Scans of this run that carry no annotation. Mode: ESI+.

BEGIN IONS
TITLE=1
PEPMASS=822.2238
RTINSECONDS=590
113.000 68
176.794 80
195.094 68
231.060 77
371.181 68
430.082 64
486.075 64
491.318 100
497.983 91
819.626 70
END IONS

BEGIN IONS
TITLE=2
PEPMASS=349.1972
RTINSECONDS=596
97.087 41
116.058 34
145.877 33
187.111 36
198.883 36
213.045 37
229.072 30
232.935 33
310.047 29
347.189 100
END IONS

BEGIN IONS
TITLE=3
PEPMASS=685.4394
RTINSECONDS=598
253.142 4
290.147 4
325.168 5
515.170 4
515.255 7
642.913 4
658.980 5
681.796 5
683.601 4
685.432 100
END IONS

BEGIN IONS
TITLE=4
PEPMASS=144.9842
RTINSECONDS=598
103.957 2
114.952 1
121.966 100
122.969 4
123.960 1
131.962 15
133.962 2
144.981 21
END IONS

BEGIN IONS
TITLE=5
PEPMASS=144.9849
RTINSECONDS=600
103.956 3
116.973 4
118.966 3
121.966 100
122.966 4
123.961 2
131.961 17
133.977 3
134.963 2
144.983 20
END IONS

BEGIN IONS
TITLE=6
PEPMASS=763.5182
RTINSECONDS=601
101.071 100
173.081 8
224.959 8
345.158 11
455.290 9
534.007 12
548.320 10
702.184 11
757.513 8
759.860 9
END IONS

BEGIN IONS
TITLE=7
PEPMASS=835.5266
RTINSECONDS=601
173.079 100
174.075 11
223.891 10
350.246 10
408.744 10
441.301 9
532.357 9
816.574 10
831.905 27
832.218 20
END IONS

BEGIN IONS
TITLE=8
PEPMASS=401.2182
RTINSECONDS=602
115.964 15
352.677 47
353.708 13
360.181 17
377.001 23
378.008 52
378.999 21
380.018 13
387.007 21
399.307 100
END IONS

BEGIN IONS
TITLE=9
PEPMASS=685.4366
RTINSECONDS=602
685.436 100
685.604 1
END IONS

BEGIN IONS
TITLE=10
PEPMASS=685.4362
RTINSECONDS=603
685.318 1
685.436 100
END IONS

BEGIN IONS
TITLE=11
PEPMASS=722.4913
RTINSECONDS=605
251.047 4
495.251 3
497.269 3
551.325 4
607.390 5
608.397 5
663.457 13
665.457 4
685.435 100
686.438 30
END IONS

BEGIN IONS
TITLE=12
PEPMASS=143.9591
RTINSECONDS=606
74.935 1
76.930 2
114.956 2
116.971 1
120.959 1
121.966 100
131.961 14
132.964 1
END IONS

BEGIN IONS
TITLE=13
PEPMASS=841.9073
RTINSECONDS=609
257.161 7
580.258 10
583.393 12
621.414 8
680.228 7
710.946 9
730.984 7
795.558 7
822.581 11
841.915 100
END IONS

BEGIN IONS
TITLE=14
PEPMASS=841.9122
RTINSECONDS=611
117.092 7
123.046 6
175.081 6
717.975 6
839.831 10
839.909 9
839.947 7
840.075 8
840.237 9
841.910 100
END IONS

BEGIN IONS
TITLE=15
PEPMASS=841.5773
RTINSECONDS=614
247.168 16
438.293 14
592.894 14
612.411 34
655.416 18
707.343 19
772.323 16
825.644 17
839.893 15
841.572 100
END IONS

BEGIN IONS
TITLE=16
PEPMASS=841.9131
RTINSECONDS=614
195.090 12
334.895 11
337.081 9
418.302 10
675.050 12
724.836 10
799.409 10
840.071 10
840.322 11
841.914 100
END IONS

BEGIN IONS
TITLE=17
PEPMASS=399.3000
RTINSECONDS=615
117.960 39
123.040 43
133.976 55
180.069 46
215.073 46
232.087 37
284.856 36
319.810 39
367.996 87
378.004 100
END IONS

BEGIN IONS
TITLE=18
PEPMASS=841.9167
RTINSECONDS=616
228.820 8
285.852 10
364.233 11
389.219 8
615.766 12
688.834 8
701.689 10
839.944 8
840.324 19
841.914 100
END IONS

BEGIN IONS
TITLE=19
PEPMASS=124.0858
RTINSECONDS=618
83.060 3
84.058 1
107.048 1
116.975 1
124.087 100
END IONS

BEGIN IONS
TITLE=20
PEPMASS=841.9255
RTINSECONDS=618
273.199 7
306.208 7
409.265 10
557.217 7
613.346 6
635.966 6
835.637 7
838.569 9
840.256 7
841.921 100
END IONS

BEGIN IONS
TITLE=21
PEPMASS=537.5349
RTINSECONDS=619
115.967 10
248.172 9
281.296 27
282.281 100
283.281 10
299.316 20
426.800 9
489.806 11
535.351 11
537.538 74
END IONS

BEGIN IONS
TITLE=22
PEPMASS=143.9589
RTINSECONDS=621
114.957 5
117.980 3
121.966 100
121.991 2
127.042 1
127.976 2
131.963 14
132.948 3
132.967 5
135.976 2
END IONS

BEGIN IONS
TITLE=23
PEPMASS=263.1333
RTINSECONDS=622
157.098 4
202.890 5
203.896 4
213.876 4
220.187 5
220.813 4
233.905 6
261.131 100
261.190 5
263.136 28
END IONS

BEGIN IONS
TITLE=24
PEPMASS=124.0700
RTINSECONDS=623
74.943 100
END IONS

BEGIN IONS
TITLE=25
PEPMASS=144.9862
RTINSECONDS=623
88.078 2
116.955 2
117.960 3
121.966 100
122.065 2
122.966 4
123.965 6
125.966 2
131.961 19
134.953 2
END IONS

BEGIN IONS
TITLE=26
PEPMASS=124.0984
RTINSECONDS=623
83.061 59
84.047 67
115.966 100
END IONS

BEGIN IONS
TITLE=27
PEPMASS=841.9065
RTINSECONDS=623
254.173 95
337.019 76
395.098 70
422.257 76
488.966 76
714.061 100
758.016 76
811.609 86
815.596 76
840.325 81
END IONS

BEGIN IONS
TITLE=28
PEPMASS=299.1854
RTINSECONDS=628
129.988 5
131.071 5
165.013 5
170.011 6
213.016 9
241.141 6
253.196 6
255.108 6
297.167 6
299.184 100
END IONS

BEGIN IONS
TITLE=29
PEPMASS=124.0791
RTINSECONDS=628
83.062 100
97.079 23
108.066 34
112.921 28
END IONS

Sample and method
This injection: a blank or control run
